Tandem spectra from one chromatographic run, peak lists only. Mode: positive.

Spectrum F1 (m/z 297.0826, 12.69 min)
109.1005;26
122.0895;31
132.9938;32
153.0564;29
157.8324;34
185.1322;20
188.1396;31
189.8732;30
191.0050;25
195.1035;32
207.0401;41
213.1088;29
225.0421;76
226.0461;26
230.0016;22
240.9480;27
243.2217;23
245.8945;27
248.9861;52
256.9615;22
257.2154;28
263.1517;40
265.0276;29
266.1038;30
267.0027;58
268.9678;28
269.9232;22
279.1876;23
279.9190;21
280.2307;27
281.0494;100
282.0002;27
282.0523;22
283.0358;67
284.0328;96
295.1557;47

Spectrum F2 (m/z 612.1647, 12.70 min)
149.0463;6
167.0566;4
190.9999;4
207.0330;17
208.0328;4
209.0117;6
223.0634;72
224.0657;19
225.0440;54
226.0462;8
227.0308;5
239.0956;3
265.0175;8
267.0008;13
268.9786;5
281.0497;31
282.0519;8
283.0349;8
285.0091;13
286.0074;5
297.0835;92
298.0847;21
299.0619;100
300.0642;27
301.0583;17
355.0714;89
356.0719;32
357.0687;17
358.0716;4
371.1034;37
372.1027;9
373.0861;19
374.0829;8
375.0844;3
609.3627;27
610.3669;10

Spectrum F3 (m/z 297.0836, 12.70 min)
123.0383;30
135.0778;61
165.0476;18
179.1065;29
180.0729;59
181.0791;53
192.1852;36
192.8698;58
192.9862;59
198.7783;31
214.9444;47
225.0426;42
226.0394;46
233.9040;59
234.9099;27
237.1131;33
238.0009;30
248.9868;33
256.2604;43
257.1501;43
265.0223;41
266.0196;55
267.0005;95
279.2295;88
279.3217;13
281.0536;100
282.2873;55
283.0318;90
284.0341;39
285.0370;35
295.1485;28
295.1828;27
295.2196;30
295.2926;36

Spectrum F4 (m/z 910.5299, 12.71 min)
104.1085;22
146.9787;5
167.0567;8
184.0728;12
210.0933;6
243.0557;5
262.1882;5
265.9877;9
266.9963;12
283.0204;33
283.9998;34
285.0022;5
288.9914;5
301.0235;6
302.0403;5
303.9948;6
305.9820;100
306.9891;12
319.2209;5
344.9736;8
420.9877;6
433.3664;5
443.2533;7
478.9738;5
483.1588;5
564.0833;6
581.0778;5
627.5414;7
630.5488;5
640.2323;6
650.5427;7
723.6976;7
731.5458;6
907.5469;6
907.5975;8
910.5295;39

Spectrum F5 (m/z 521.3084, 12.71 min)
89.0589;4
91.0633;5
113.0992;4
119.0845;4
137.0659;3
149.0482;4
154.0949;4
167.0519;4
171.1327;3
183.0628;6
197.0741;5
209.0281;7
223.0659;14
225.0462;9
226.0631;5
227.0450;8
243.0255;4
253.0467;4
270.3204;6
271.1219;4
281.0327;5
297.0880;4
299.0640;16
300.0707;5
355.0815;6
373.3027;4
398.9731;4
405.1487;4
429.0907;9
443.2666;4
501.3120;4
501.4664;4
518.5745;4
519.3562;6
519.4592;6
521.3077;100

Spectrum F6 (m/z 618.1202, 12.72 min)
207.0260;5
208.0317;3
212.9155;5
223.0674;6
224.0595;5
225.0454;4
227.0435;4
227.9274;5
243.9389;5
245.9373;3
246.9218;3
254.9265;3
265.9467;3
267.9409;5
269.9389;4
271.9331;3
274.9297;5
286.0049;4
287.9439;4
291.9345;3
298.0832;3
299.0547;4
299.0841;4
300.0649;4
301.0574;5
303.0587;3
331.9546;5
351.9601;6
356.0625;4
358.0622;4
393.9681;7
475.9922;3
477.9911;3
540.0126;9
558.0181;3
618.1201;100

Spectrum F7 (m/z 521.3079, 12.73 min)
97.0683;4
111.0443;3
112.0804;3
115.1106;5
123.0823;5
149.0462;5
153.1649;4
167.0513;5
171.0211;4
190.9102;5
192.0064;3
207.0374;5
223.0637;7
225.0440;12
264.9948;3
266.1898;3
270.3233;3
283.0305;7
284.0274;4
299.0603;13
300.0697;3
301.0558;11
321.1784;3
355.0720;4
417.2826;3
423.9788;5
429.0894;11
429.4062;4
436.9456;5
460.2632;4
496.1589;4
496.5305;3
502.4704;3
518.5500;4
519.3239;5
521.3090;100

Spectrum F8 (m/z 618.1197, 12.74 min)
97.1032;7
186.9601;9
206.9688;9
212.9144;28
227.9239;12
229.0349;8
243.9437;13
245.9325;25
246.9198;11
247.9402;16
252.9500;8
269.9377;13
284.0305;8
285.9504;9
289.9462;10
292.9218;10
301.0649;8
311.9532;14
331.9513;13
357.0602;8
358.0673;15
359.0659;10
371.9660;11
373.9836;10
393.9710;16
413.9865;15
475.9950;12
477.9904;13
540.0153;46
541.0052;9
558.0206;14
563.3097;8
615.1604;8
616.1478;7
616.4166;8
618.1205;100

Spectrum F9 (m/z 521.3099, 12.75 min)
111.0800;5
120.0793;6
121.0975;5
137.0945;6
149.0456;10
190.8880;6
190.9980;8
207.0446;8
223.0286;6
223.0731;16
224.0637;8
225.0400;21
225.0718;6
227.0273;8
227.1425;6
249.1709;6
270.3129;5
271.1191;6
280.9562;6
283.0228;9
299.0603;26
299.2677;6
300.0719;5
300.3248;5
301.0553;6
310.3307;8
337.0996;6
347.0345;5
374.9635;6
419.2623;7
429.0279;6
476.2912;5
507.3750;6
519.2020;7
519.3566;6
521.3112;100

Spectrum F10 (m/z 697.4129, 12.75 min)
99.0402;3
104.1082;4
133.0932;3
137.1026;3
147.0678;4
184.0736;8
190.9131;4
195.1054;4
197.0894;3
224.9085;3
227.1253;3
231.0139;3
235.2379;3
237.1078;3
255.1541;3
298.9622;3
299.0612;6
319.0450;3
356.9543;4
364.1021;3
371.1132;4
387.3603;3
395.0026;3
402.3202;4
418.9955;3
431.2583;5
576.3969;3
599.4879;3
605.9399;3
611.8842;3
623.3176;3
646.5051;3
648.4637;3
650.6264;4
670.8530;3
697.4122;100

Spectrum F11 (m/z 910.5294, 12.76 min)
121.1027;6
146.9821;12
148.0578;7
161.0949;5
166.8398;5
179.0664;6
184.0738;13
225.0450;6
259.0042;6
265.9908;6
266.0085;8
267.0006;13
268.0059;12
281.9816;8
283.0210;61
283.9505;5
283.9977;22
303.9844;10
305.9791;100
341.3297;6
342.2498;5
355.0659;9
356.0751;6
371.1023;7
372.0961;5
407.2436;6
461.2858;7
505.1039;6
530.5558;6
741.4442;14
746.6041;7
893.5968;5
895.5943;5
908.5334;13
908.6801;5
910.5279;74

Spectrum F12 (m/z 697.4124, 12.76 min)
83.0880;3
156.1033;4
166.0957;3
167.0552;5
172.0848;3
174.9750;3
177.0964;4
184.0731;13
190.9066;3
195.1021;3
210.9913;3
221.1293;4
245.1066;3
251.1438;3
268.1298;3
285.0104;5
287.1202;4
295.1538;4
323.1022;4
329.0090;3
354.2788;3
355.0679;8
397.4263;4
416.0372;3
429.0679;3
431.0742;3
439.0092;3
506.4581;3
597.9253;3
631.5582;3
662.1841;3
693.5756;5
694.2161;3
694.4728;4
694.5972;4
697.4121;100

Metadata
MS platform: maXis 4G
Study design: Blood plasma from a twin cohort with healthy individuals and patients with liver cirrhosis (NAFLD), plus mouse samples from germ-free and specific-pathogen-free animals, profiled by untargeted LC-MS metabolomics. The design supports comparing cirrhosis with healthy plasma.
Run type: blank
Dataset: Nobel twin study blood plasma
Keywords: blood, serum, twins, NAFLD, Cirrhosis
